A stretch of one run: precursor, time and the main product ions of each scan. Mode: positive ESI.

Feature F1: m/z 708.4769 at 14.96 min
(663.422 100);
(495.240 97);
(607.365 87);
(551.304 85);
(496.245 47);
(664.423 46);
(608.361 42);
(552.307 40);
(439.183 27);
(609.373 11);
(551.372 11);
(440.189 11);
(708.467 9);
(608.444 8);
(665.429 8);
(553.302 7);
(383.123 7);
(336.106 7)

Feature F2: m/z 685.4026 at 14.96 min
(685.403 100);
(660.859 7);
(388.816 7);
(683.381 6);
(190.891 6);
(453.848 6);
(474.207 6);
(579.490 6);
(357.112 5);
(651.313 5);
(682.391 5);
(636.404 5);
(178.114 4);
(490.133 4);
(548.279 4);
(642.244 4);
(679.559 4);
(666.410 4)

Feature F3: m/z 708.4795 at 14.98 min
(495.246 100);
(551.305 85);
(607.364 85);
(663.422 54);
(552.313 39);
(439.178 30);
(664.425 22);
(608.365 22);
(496.250 19);
(440.189 17);
(553.307 14);
(497.251 10);
(551.455 9);
(383.122 8);
(665.417 6);
(383.171 6);
(401.111 5);
(174.991 5)

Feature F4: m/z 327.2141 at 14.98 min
(327.215 100);
(115.959 30);
(325.204 25);
(233.888 18);
(243.866 17);
(217.870 16);
(215.880 14);
(116.964 13);
(168.990 12);
(128.954 11);
(184.117 11);
(202.860 11);
(284.125 11);
(171.105 11);
(210.875 11);
(172.980 10);
(146.067 10);
(221.867 10)

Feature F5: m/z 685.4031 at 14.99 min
(685.405 100);
(683.392 17);
(319.141 9);
(158.963 8);
(301.809 8);
(355.185 8);
(313.165 8);
(373.217 8);
(190.892 8);
(631.182 8);
(647.041 7);
(311.244 7);
(334.219 7);
(383.132 7);
(353.165 7);
(184.876 7);
(188.906 7);
(339.164 7)

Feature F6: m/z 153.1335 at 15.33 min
(153.134 100);
(111.091 13);
(96.077 9);
(125.103 9);
(137.102 7);
(101.003 7);
(109.072 7);
(111.067 6)

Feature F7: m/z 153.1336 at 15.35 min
(153.134 100);
(111.090 10);
(113.959 9);
(126.107 8);
(98.076 7);
(96.078 7);
(125.099 7);
(151.117 6);
(109.050 5)

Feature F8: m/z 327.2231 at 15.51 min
(327.222 100);
(230.870 17);
(215.886 15);
(115.962 15);
(217.879 12);
(325.202 10);
(220.865 10);
(158.963 10);
(233.895 10);
(222.855 9);
(261.901 8);
(98.961 7);
(202.859 7);
(233.868 7);
(151.019 7);
(199.107 7);
(285.219 6);
(46.069 6)

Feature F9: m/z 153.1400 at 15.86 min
(153.140 100);
(125.108 11);
(123.090 9);
(124.100 8);
(112.103 7);
(98.082 6);
(110.062 5);
(111.092 5);
(96.081 4);
(151.131 4)

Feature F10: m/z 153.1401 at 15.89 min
(153.141 100);
(111.093 18);
(96.079 16);
(52.081 10);
(97.073 9);
(136.107 8);
(137.113 8);
(109.074 7);
(125.109 7);
(138.123 7);
(122.085 6);
(98.085 6);
(80.958 5)

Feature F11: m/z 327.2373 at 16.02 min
(327.238 100);
(158.973 25);
(210.886 22);
(215.893 22);
(325.219 21);
(231.882 17);
(243.889 16);
(275.175 13);
(202.866 13);
(217.885 12);
(245.889 12);
(161.116 12);
(325.261 11);
(117.965 11);
(169.110 11);
(174.097 11);
(233.915 11);
(287.200 11)

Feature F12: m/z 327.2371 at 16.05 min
(327.235 100);
(243.884 20);
(100.961 20);
(215.897 20);
(194.878 16);
(158.965 15);
(202.872 14);
(325.218 14);
(225.103 14);
(233.903 13);
(220.871 12);
(174.076 12);
(208.988 12);
(273.118 12);
(192.881 11);
(228.132 11);
(112.060 11);
(148.983 11)

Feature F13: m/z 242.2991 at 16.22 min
(242.300 100);
(142.168 63);
(186.233 30);
(100.118 12);
(184.181 11);
(109.088 9);
(143.172 9);
(170.103 8);
(108.087 8);
(130.167 8);
(101.117 8);
(137.067 7);
(161.107 7);
(187.233 7);
(162.131 7);
(186.147 7);
(107.067 7);
(184.216 6)

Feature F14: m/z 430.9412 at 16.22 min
(158.973 100);
(226.965 57);
(252.894 11);
(419.201 10);
(318.232 9);
(154.051 8);
(373.196 8);
(154.973 8);
(198.104 7);
(253.121 7);
(383.318 7);
(300.128 7);
(312.137 7);
(126.982 7);
(294.951 7);
(416.155 7);
(133.109 6);
(160.979 6)

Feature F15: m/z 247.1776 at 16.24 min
(124.093 100);
(148.093 37);
(165.120 12);
(107.065 11);
(125.094 8);
(149.097 5);
(189.122 4)

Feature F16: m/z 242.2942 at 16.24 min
(242.294 100);
(142.165 40);
(129.055 25);
(186.227 21);
(100.115 15);
(184.218 14);
(128.149 14);
(130.167 12);
(180.188 11);
(187.238 10);
(176.110 9);
(156.085 9);
(170.090 9);
(124.089 9);
(146.094 8);
(129.072 8);
(160.094 8);
(144.990 8)

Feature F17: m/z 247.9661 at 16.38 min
(124.087 100);
(115.959 32);
(148.086 30);
(133.971 21);
(107.059 19);
(165.116 16);
(203.886 15);
(113.964 14);
(114.965 12);
(141.965 11);
(136.059 11);
(226.909 10);
(149.084 10);
(172.860 10);
(196.909 10);
(246.248 10);
(121.031 9);
(131.978 9)

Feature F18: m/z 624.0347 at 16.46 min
(622.029 100);
(540.004 13);
(477.988 7);
(558.017 5);
(393.969 4)

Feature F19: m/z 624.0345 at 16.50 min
(622.030 100);
(540.005 12);
(477.989 5);
(393.967 4);
(558.015 4)

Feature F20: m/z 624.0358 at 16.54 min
(622.029 100);
(540.005 16);
(477.988 6);
(558.016 5)

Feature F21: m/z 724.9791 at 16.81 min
(701.958 100);
(703.951 47);
(683.945 32);
(711.947 28);
(681.949 22);
(619.924 16);
(602.021 14);
(537.600 12);
(582.011 12);
(318.794 12);
(599.921 12);
(133.958 11);
(586.062 11);
(266.898 10);
(268.928 10);
(428.257 10);
(506.015 9);
(637.968 9)

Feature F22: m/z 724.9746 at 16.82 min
(701.958 100);
(703.964 20);
(711.949 15);
(702.970 14);
(681.944 14);
(683.943 13);
(582.019 12);
(704.951 10);
(713.949 9);
(685.960 8);
(418.242 7);
(530.494 7);
(702.138 6);
(581.374 6);
(563.115 6);
(575.942 6);
(240.147 6);
(405.126 6)

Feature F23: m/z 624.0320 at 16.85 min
(622.029 100);
(540.006 15);
(477.989 6);
(558.015 5)

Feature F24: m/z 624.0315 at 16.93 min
(622.028 100);
(540.005 14);
(558.015 5);
(477.988 5);
(393.967 4)

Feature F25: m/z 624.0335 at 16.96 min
(622.029 100);
(540.006 14);
(477.988 6);
(558.015 5)

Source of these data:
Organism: Homo sapiens
Mass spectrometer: maXis
Run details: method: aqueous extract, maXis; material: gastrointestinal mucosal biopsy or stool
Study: Human dataset
Tags: Human, Gastrointestinal tract
Repository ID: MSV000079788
